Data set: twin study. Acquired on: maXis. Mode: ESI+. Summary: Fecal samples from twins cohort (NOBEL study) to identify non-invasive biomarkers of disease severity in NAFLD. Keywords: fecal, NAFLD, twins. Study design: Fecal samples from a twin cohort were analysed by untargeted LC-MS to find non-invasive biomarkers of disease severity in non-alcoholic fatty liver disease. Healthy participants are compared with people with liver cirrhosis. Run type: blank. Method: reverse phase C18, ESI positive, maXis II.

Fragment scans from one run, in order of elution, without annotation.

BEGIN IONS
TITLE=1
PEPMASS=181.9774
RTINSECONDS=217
90.9494 27
97.0679 10
97.9676 23
99.0798 10
113.0950 12
113.9647 13
123.0786 14
129.9910 15
131.9749 17
135.0000 14
139.9207 19
141.9196 26
141.9591 11
146.9822 12
153.0127 14
157.9811 21
158.9609 17
159.9305 23
159.9669 79
163.9613 10
177.9822 20
181.9783 100
END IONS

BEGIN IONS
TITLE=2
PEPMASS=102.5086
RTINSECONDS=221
79.0199 12
81.9976 8
88.0227 61
89.0235 6
91.0003 67
91.9998 18
92.0764 3
97.0073 3
97.0278 53
98.0249 7
100.0051 100
101.0056 20
END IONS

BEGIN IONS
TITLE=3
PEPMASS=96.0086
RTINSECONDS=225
83.9909 11
92.0031 12
92.9981 100
93.0215 12
93.9948 9
END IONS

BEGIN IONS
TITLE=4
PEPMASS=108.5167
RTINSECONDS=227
77.9982 6
80.9380 13
86.0078 23
87.0044 100
90.9096 6
90.9461 18
90.9999 6
91.9016 3
92.0471 5
92.9818 5
95.0094 25
95.9814 7
96.0083 77
96.1119 4
97.9530 5
98.0132 23
98.9472 14
105.0130 26
106.0147 6
END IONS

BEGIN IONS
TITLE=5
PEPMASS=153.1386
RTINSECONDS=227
79.0556 10
90.9401 9
107.9529 9
108.9591 23
109.0638 11
109.9526 16
111.0873 11
113.9635 19
115.9342 12
125.1043 13
131.9755 6
133.8633 11
136.1036 8
153.1382 100
END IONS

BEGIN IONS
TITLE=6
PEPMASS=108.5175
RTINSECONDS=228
80.9280 4
86.0057 12
87.0038 64
91.0008 4
95.0131 45
96.0097 100
98.9489 13
99.0124 17
100.9463 7
103.0307 6
104.0175 5
105.0146 23
105.9575 3
END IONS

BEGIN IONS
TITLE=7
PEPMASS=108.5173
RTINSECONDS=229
80.9407 9
86.0068 31
87.0048 52
95.0144 24
96.0099 100
98.0131 6
98.9477 12
104.0123 10
105.0151 31
106.0116 4
107.0124 12
END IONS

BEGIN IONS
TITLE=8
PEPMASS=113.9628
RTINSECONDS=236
80.9311 3
83.0609 3
90.9470 61
91.0012 100
91.9993 47
92.9507 3
97.9756 3
98.0058 2
99.0060 6
100.0059 89
100.9407 6
101.0040 31
103.0064 11
103.9475 2
104.0075 6
104.1223 2
108.0109 4
108.9578 19
108.9869 4
113.9617 41
END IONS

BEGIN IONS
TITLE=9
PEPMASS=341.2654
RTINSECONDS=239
121.0636 9
123.0383 5
134.0836 7
141.1286 6
155.9788 6
162.0032 7
171.1226 10
211.0249 4
217.0851 5
239.9808 6
247.8705 5
250.8719 8
255.1161 5
267.7312 7
268.8951 6
274.9097 7
278.9060 5
296.8548 5
296.8915 5
324.2659 7
334.8876 4
341.2663 100
END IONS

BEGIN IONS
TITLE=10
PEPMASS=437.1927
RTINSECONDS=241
95.0598 6
98.9745 6
107.0849 9
137.1125 9
188.9850 7
217.1172 8
221.8376 6
228.9904 10
247.0835 7
264.9274 7
294.0638 8
295.1207 7
308.9871 10
358.7951 7
359.8454 7
364.9096 9
373.0032 7
377.7929 8
391.9021 6
412.9390 6
435.3785 6
437.1980 100
END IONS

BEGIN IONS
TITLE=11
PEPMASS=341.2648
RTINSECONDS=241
84.9584 11
121.0344 7
128.9814 8
133.0206 13
150.9741 10
167.9421 7
177.9801 12
192.0167 7
227.0243 8
227.0865 7
232.9415 8
255.9723 9
268.8942 9
272.1109 9
285.0619 7
291.9552 8
294.8644 7
296.8600 9
297.0347 8
299.0564 7
339.2241 7
341.2614 100
END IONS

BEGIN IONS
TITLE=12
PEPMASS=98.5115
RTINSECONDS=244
77.9991 3
86.9817 3
87.0036 90
88.0238 2
90.0724 3
90.9376 2
96.0087 100
97.0103 16
END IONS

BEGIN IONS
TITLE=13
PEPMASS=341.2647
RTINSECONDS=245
113.0609 7
121.0614 10
150.9613 6
153.9449 6
160.1342 6
160.9664 7
163.0729 6
183.9772 7
198.8442 7
211.0992 8
215.0111 8
216.8145 7
224.8887 7
230.0310 7
233.0302 7
236.8708 6
254.9880 7
258.9695 7
295.2811 7
304.0498 11
322.1933 7
341.2668 100
END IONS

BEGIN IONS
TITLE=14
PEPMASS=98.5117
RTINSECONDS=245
77.9994 3
87.0038 75
88.0026 7
90.0126 3
90.9471 6
96.0094 100
96.0348 2
97.0084 22
END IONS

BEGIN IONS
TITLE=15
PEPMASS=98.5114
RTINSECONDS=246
79.0498 2
80.9377 3
86.0060 2
87.0047 57
87.1161 3
88.0031 2
90.0808 3
90.9425 2
95.0131 4
96.0081 100
97.0074 12
END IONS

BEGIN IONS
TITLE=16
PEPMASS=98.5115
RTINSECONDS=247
77.9977 3
86.0097 5
87.0034 52
90.9469 2
95.0124 7
96.0092 100
97.0097 21
END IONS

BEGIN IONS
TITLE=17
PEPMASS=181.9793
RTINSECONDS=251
88.9308 10
90.9445 16
100.9414 10
101.8982 11
113.9638 15
125.9599 14
129.9790 10
131.9755 10
139.9205 25
141.9209 28
141.9619 33
148.9772 24
157.9334 21
157.9654 19
159.9329 22
159.9685 100
163.9714 17
167.9686 10
169.9790 13
172.1075 11
177.9814 34
181.9792 28
END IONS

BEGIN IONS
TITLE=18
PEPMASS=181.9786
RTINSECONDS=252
74.9533 11
97.0250 11
113.9675 22
123.0774 14
131.9733 38
139.9295 14
139.9551 20
141.0053 11
141.9200 34
141.9596 37
148.9791 11
151.0029 14
153.9649 14
157.9331 17
157.9758 22
158.9675 14
159.9326 24
159.9700 100
163.9704 13
175.9426 17
177.9762 19
181.9796 26
END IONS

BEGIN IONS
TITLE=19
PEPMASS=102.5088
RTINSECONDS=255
74.9367 3
79.0171 10
85.0252 4
87.9797 5
88.0226 95
90.9999 46
97.0273 100
98.9393 4
100.0051 64
101.0065 23
END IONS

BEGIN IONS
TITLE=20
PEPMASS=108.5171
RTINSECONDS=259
80.9286 8
86.0058 19
87.0034 73
90.9026 3
95.0116 45
95.8997 2
96.0093 100
98.0076 3
98.9477 6
104.0180 3
105.0103 7
106.0147 8
END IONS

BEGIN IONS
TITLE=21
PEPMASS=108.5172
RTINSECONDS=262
78.0018 4
80.9321 4
82.9329 3
86.0056 25
87.0039 54
95.0139 13
96.0091 100
97.9881 3
98.0132 14
98.9487 10
99.0010 4
99.9481 4
100.9635 3
105.0122 12
106.0104 6
END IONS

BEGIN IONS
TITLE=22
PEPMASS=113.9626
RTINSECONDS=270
82.9260 2
90.9463 45
90.9999 100
91.0861 3
91.9992 47
99.0034 3
100.0058 69
100.0947 3
100.9396 2
101.0036 38
103.0107 19
103.9426 3
104.0077 2
107.9610 2
108.0095 9
108.9569 18
109.0091 11
109.9371 2
110.0076 2
110.9608 3
113.9629 39
END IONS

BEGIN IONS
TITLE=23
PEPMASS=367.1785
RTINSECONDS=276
171.0139 16
179.9651 12
196.9732 32
198.9847 13
200.9690 20
209.0029 8
214.9860 100
215.9890 15
216.9612 18
216.9916 12
218.9770 21
230.9795 17
232.9965 73
233.9987 14
234.9781 19
248.9910 60
250.9879 10
283.0827 10
285.0624 12
301.0893 11
303.0765 8
367.1786 12
END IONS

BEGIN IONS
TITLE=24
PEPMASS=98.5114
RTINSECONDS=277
77.9964 4
87.0035 62
88.0047 11
90.9493 2
95.0102 10
95.9729 3
96.0085 100
96.1006 2
97.0085 8
END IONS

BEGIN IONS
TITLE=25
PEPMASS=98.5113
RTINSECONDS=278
87.0029 70
87.1137 3
88.0024 4
90.9466 4
95.0107 3
95.0941 3
96.0089 100
97.0079 9
END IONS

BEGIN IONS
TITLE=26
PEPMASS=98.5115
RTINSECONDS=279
77.9998 4
86.0062 3
87.0037 90
88.0023 3
89.9621 2
92.9488 4
95.0106 4
95.1311 2
96.0088 100
97.0093 12
END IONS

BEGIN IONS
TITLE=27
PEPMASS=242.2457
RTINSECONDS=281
98.9753 8
131.9625 7
134.9951 11
141.9528 5
148.9828 6
150.9738 5
151.9743 6
154.9813 6
155.0773 5
159.9700 4
162.9874 5
171.0124 6
175.9933 6
177.9471 5
195.9695 5
197.0019 5
198.9987 7
202.9883 6
209.1153 5
218.0352 8
221.0136 7
242.2467 100
END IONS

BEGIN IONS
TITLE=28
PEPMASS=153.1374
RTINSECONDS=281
84.9277 9
90.9436 7
94.8947 5
108.0449 8
109.1010 11
109.9883 11
122.0468 6
125.0986 8
128.9297 7
130.0131 9
131.9691 8
148.9723 16
153.1365 100
END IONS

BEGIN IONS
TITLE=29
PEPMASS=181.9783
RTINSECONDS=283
98.9001 11
113.9628 24
116.9829 12
118.9441 10
124.9527 26
131.9717 24
134.9902 10
140.9627 11
141.9229 15
141.9556 35
147.1145 10
157.9339 41
157.9786 27
158.0165 13
158.9357 11
159.9331 26
159.9688 100
160.9260 11
177.9773 56
178.9449 12
179.0405 13
181.9797 22
END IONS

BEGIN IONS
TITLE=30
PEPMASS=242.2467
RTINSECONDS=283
102.0912 5
116.9822 17
123.1153 7
131.9773 5
149.9869 9
158.9378 5
159.1184 6
172.9870 5
176.9323 6
178.9351 10
192.9991 9
194.9507 5
195.0206 19
195.1382 5
195.9513 5
195.9874 6
197.0937 7
198.9687 6
200.9861 7
206.9916 5
234.9410 6
242.2462 100
END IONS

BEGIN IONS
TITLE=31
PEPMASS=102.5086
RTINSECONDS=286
79.0167 27
81.9965 6
85.0271 9
88.0226 90
88.0958 8
90.0155 8
91.0010 99
91.9995 49
97.0010 5
97.0289 62
98.9414 3
100.0046 100
101.0053 29
END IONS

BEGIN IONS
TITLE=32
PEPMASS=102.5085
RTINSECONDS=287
79.0175 16
88.0233 100
89.9349 5
89.9970 7
91.0003 43
92.0005 11
97.0270 52
100.0060 63
101.0058 6
END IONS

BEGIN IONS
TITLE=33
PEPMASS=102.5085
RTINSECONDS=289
79.0187 31
88.0224 52
91.0016 100
91.0750 8
91.9988 35
97.0266 64
98.9375 7
99.0052 7
100.0061 89
101.0049 33
END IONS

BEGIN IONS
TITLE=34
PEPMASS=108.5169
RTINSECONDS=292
86.0056 25
87.0042 66
90.9485 7
95.0104 39
95.9766 5
96.0083 100
97.0266 4
97.9540 3
98.9493 3
99.0087 3
99.9484 3
104.0177 5
105.0140 20
106.0125 5
106.9442 4
END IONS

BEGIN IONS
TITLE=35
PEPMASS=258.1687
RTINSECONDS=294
115.9174 5
123.9607 4
132.9592 6
149.0456 29
150.0471 8
150.9708 11
151.8732 3
153.0354 4
155.9721 3
167.0543 100
168.0543 18
168.9778 14
169.0547 4
173.9817 15
176.0236 3
193.9497 9
208.9913 4
209.0296 4
216.9934 5
218.0291 6
233.0671 5
256.2623 4
END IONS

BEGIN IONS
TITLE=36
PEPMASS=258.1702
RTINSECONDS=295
89.0570 5
98.9754 5
109.1050 10
125.0556 5
134.0504 4
139.9199 4
149.0236 4
149.0435 22
150.0450 5
150.9656 14
155.9782 9
158.9891 5
167.0559 100
168.0509 16
169.0484 9
173.9830 13
191.9971 7
202.1250 4
217.9616 4
236.0897 4
237.1150 4
240.1981 4
END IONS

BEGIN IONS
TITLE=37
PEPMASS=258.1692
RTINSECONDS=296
125.9703 14
130.0001 12
132.9569 12
133.0466 7
134.9936 7
136.0340 8
149.0462 20
153.0029 9
167.0544 100
167.1036 13
168.0605 8
173.9841 12
192.9820 8
194.9804 8
195.9701 13
200.0284 8
210.9200 9
218.0367 8
219.0422 8
235.1530 12
251.1206 11
258.1718 9
END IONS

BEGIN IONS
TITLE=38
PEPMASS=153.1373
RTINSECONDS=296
90.9433 11
107.0568 6
107.9567 11
109.9561 8
111.9727 7
129.9964 11
130.9603 6
133.9089 7
134.9164 6
146.9393 7
149.9673 6
153.1373 100
END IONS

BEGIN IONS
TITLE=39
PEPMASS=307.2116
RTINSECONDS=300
113.1335 3
122.1092 4
137.0095 13
151.9852 3
153.0022 18
153.9964 4
155.0206 13
156.0198 5
171.0136 64
172.0070 6
173.0032 6
183.1761 3
221.1256 5
223.1167 76
224.1171 10
239.1134 38
247.0021 4
263.9645 3
265.9768 4
277.9845 5
289.2007 6
307.2126 100
END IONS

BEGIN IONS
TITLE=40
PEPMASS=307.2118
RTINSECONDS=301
75.0242 2
121.0113 8
137.0091 8
138.0079 3
153.0022 6
155.0192 15
171.0132 45
172.0146 5
173.0144 3
205.1032 5
223.1172 55
224.1242 12
224.9777 3
239.1129 52
240.1082 3
241.1154 4
260.0051 3
262.1241 3
265.9824 3
287.1040 3
305.3015 3
307.2124 100
END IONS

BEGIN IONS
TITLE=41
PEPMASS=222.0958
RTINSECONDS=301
114.9882 49
117.9886 32
126.9883 35
127.0946 47
130.9982 58
131.9868 41
138.0023 33
140.0689 36
143.9932 52
147.0067 35
150.0105 35
154.0065 55
155.0177 99
163.1140 53
166.9458 34
169.0383 61
171.0122 100
172.0134 38
177.0429 36
178.0467 44
202.9490 45
202.9729 35
END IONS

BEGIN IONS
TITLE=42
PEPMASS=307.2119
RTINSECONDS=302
93.0349 2
121.0126 4
137.0088 9
153.0003 9
155.0195 7
157.0187 2
171.0130 33
172.0134 3
173.0081 2
223.1178 29
224.1183 10
225.1114 3
239.1120 40
240.1162 4
241.1076 2
264.9819 2
289.2007 2
295.1322 2
305.1337 2
305.2495 3
305.3048 2
307.2119 100
END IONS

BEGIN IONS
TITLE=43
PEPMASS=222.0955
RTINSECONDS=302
121.1035 27
123.9875 20
126.9905 32
131.9743 30
133.9949 25
134.9912 24
135.9999 55
137.0077 24
140.9975 39
141.1171 30
143.9971 33
153.0001 38
157.9337 35
160.0371 20
169.0412 38
171.0134 100
173.0045 20
178.0406 34
181.0522 21
193.9538 22
211.0897 58
216.9762 21
END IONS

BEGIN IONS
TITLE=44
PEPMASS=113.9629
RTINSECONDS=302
81.9970 5
84.0587 3
89.9643 3
90.9249 3
90.9481 40
91.0020 100
91.9280 3
91.9985 40
92.9962 4
99.0060 7
100.0061 50
100.9410 10
101.0061 15
103.0087 7
104.0087 9
106.9532 4
108.0094 7
108.9578 22
109.0098 15
109.9382 6
112.0224 5
113.9632 45
END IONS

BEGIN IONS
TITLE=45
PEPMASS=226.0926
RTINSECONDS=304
78.9524 33
104.9602 13
105.9609 18
119.9781 88
121.9730 24
123.9674 13
137.9855 16
140.9933 15
143.9622 13
148.9589 14
154.9985 15
155.0184 24
156.9992 100
157.9936 19
161.9656 17
169.0349 12
171.0136 65
172.9935 19
190.0590 36
201.9854 19
204.0114 13
215.0870 19
END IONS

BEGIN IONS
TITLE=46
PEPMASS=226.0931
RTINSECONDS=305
78.9508 12
80.9488 15
96.9625 7
109.9549 7
119.9797 63
120.9798 9
121.9746 18
131.9915 7
137.9912 7
138.9846 27
140.9863 6
141.9669 8
152.9959 7
154.9818 10
156.9979 100
161.9720 12
171.0116 53
171.9046 8
172.0094 23
172.9917 25
191.0116 8
195.0474 10
END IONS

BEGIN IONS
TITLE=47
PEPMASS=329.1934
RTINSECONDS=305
75.0284 5
121.0135 17
125.9974 4
137.0091 22
138.9861 8
139.0253 7
153.0026 36
155.0189 38
156.9959 7
157.0169 7
171.0115 100
172.0163 14
183.9867 5
205.1073 7
223.1169 78
224.1182 8
239.1129 34
280.8545 5
307.1535 6
307.2114 84
308.2109 12
327.1909 5
END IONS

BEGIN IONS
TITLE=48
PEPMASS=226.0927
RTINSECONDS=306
78.9529 16
80.9497 19
82.9477 8
119.9780 29
120.9780 12
121.9771 23
122.9908 10
138.9897 19
143.9610 6
150.9312 6
153.0011 11
155.0209 13
156.9979 100
162.9673 9
171.0144 27
172.0128 8
172.9921 14
175.0060 14
176.9821 6
183.9758 8
190.0523 12
199.0593 6
END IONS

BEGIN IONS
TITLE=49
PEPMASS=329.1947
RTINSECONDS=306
121.0122 8
122.0204 2
137.0079 24
139.0292 5
153.0022 24
154.0042 6
155.0194 39
156.0172 8
157.0009 4
171.0131 100
172.0150 7
173.0140 6
175.9917 3
223.1178 49
224.1123 5
239.1138 27
240.1156 4
257.1312 3
272.1419 4
307.2119 59
308.2189 8
329.1908 6
END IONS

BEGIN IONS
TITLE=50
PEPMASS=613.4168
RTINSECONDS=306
118.9993 3
121.0126 14
137.0083 20
139.0251 5
153.0026 23
155.0197 21
171.0133 69
172.0123 6
173.0092 5
197.0126 3
198.9919 4
214.9862 4
223.1189 24
224.1158 3
228.9991 7
239.1143 15
241.1093 4
307.2135 100
308.2150 13
309.2098 12
433.2994 10
434.3046 7
END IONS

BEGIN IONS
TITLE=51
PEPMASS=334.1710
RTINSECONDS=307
151.0951 23
153.0016 22
154.9985 17
155.0206 24
156.0110 12
171.0115 78
172.0132 24
173.0107 38
208.9432 12
223.1192 14
225.1154 27
244.9563 21
248.9965 12
254.9606 14
255.0011 23
270.9923 19
274.9876 16
286.9528 13
292.1281 20
309.2074 19
332.2084 16
334.1753 100
END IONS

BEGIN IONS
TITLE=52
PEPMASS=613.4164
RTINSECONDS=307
118.9989 3
121.0122 8
137.0094 11
138.0131 2
153.0026 21
155.0180 15
156.0181 3
171.0133 57
172.0129 6
173.0105 4
197.0109 2
214.9852 2
221.1017 2
223.1184 25
224.1167 5
229.0034 3
239.1124 19
307.2124 100
308.2148 22
309.2119 11
433.2952 11
434.3040 3
END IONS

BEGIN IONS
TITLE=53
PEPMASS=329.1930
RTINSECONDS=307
75.0271 2
118.9986 3
121.0119 9
137.0064 21
138.0140 2
139.0222 4
153.0016 23
153.9981 3
155.0181 30
156.0194 3
156.9958 6
157.0178 4
171.0132 100
172.0125 15
173.0019 4
189.0268 4
223.1178 21
224.1175 3
239.1124 22
240.1150 5
307.2107 40
308.2122 10
END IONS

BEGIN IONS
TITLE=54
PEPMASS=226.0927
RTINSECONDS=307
78.9529 23
80.9486 20
85.0984 10
105.9625 8
107.9585 8
119.9772 54
120.9796 15
121.9754 32
123.9737 10
137.0031 13
137.9875 9
138.9848 8
154.9867 7
155.0176 20
156.9980 100
157.9943 17
171.0137 61
172.9908 30
190.0562 21
192.0486 8
193.0551 6
201.9799 9
END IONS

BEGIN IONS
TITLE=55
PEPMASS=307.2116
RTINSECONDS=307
118.9960 1
121.0158 3
137.0077 5
139.0098 1
153.0026 6
154.0044 2
155.0169 9
156.0188 1
156.9969 1
171.0132 32
172.0124 3
205.1065 2
221.1020 3
223.1174 45
224.1178 6
225.1147 3
239.1126 32
240.1152 5
241.1152 2
241.1249 2
289.2020 2
307.2117 100
END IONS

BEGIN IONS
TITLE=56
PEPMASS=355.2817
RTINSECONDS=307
109.0995 5
155.0209 3
228.9975 4
240.9499 3
244.9590 2
254.9687 2
255.0081 3
255.9742 3
256.0050 2
256.9917 3
270.9889 5
289.0044 4
292.1337 3
325.1689 4
326.1787 3
333.6721 6
334.1739 29
334.6730 13
335.1735 20
335.6723 4
336.3346 5
355.2816 100
END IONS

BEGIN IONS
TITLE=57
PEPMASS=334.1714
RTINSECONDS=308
118.9968 14
123.0144 14
151.0933 35
153.0027 12
171.0134 36
172.0165 13
173.0093 25
199.1298 15
202.9649 12
228.9972 28
240.1114 17
244.9612 13
254.9595 15
255.9807 12
259.9633 13
270.9872 13
292.1259 14
307.2086 31
309.2095 32
332.2084 42
332.3217 19
334.1728 100
END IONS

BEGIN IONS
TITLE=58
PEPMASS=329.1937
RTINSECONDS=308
75.0230 5
104.9797 3
118.9976 5
121.0135 13
137.0068 31
138.0118 7
139.0216 5
140.0226 4
153.0025 36
154.0023 4
155.0181 49
171.0144 100
172.0115 12
173.0142 8
223.1179 38
224.1181 16
238.1052 4
239.1124 37
240.1142 9
307.2114 85
308.2124 19
309.2179 4
END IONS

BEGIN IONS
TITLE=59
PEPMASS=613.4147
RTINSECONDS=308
121.0142 8
137.0073 14
138.0108 2
153.0026 16
155.0179 9
157.0160 3
171.0133 50
172.0142 7
189.0238 4
213.0062 3
223.1162 23
229.0007 4
239.1115 13
289.1945 3
307.1518 2
307.2108 100
308.2158 24
309.2062 6
310.2068 3
433.2971 8
434.2964 3
579.3631 2
END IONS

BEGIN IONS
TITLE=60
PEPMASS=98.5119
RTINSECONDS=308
87.0042 81
90.9492 4
95.0085 5
96.0094 100
96.0960 4
97.0090 16
END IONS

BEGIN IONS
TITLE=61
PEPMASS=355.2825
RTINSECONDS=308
75.0270 2
155.0196 2
171.0138 4
184.9502 2
202.9669 2
214.9847 3
225.0330 2
240.9371 2
254.9970 2
270.9930 4
274.9865 2
292.1184 2
293.1180 2
326.1919 3
333.1767 2
333.6784 3
334.1714 18
334.6736 14
335.1711 4
335.6732 6
336.1706 5
355.2830 100
END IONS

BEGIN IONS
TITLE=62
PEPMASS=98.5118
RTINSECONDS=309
77.9975 2
86.0070 5
87.0041 76
90.9473 7
95.0143 2
96.0093 100
96.0808 2
97.0101 11
END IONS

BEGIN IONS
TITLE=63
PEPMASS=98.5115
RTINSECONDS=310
86.0053 2
87.0039 63
88.0048 5
95.0110 14
96.0089 100
END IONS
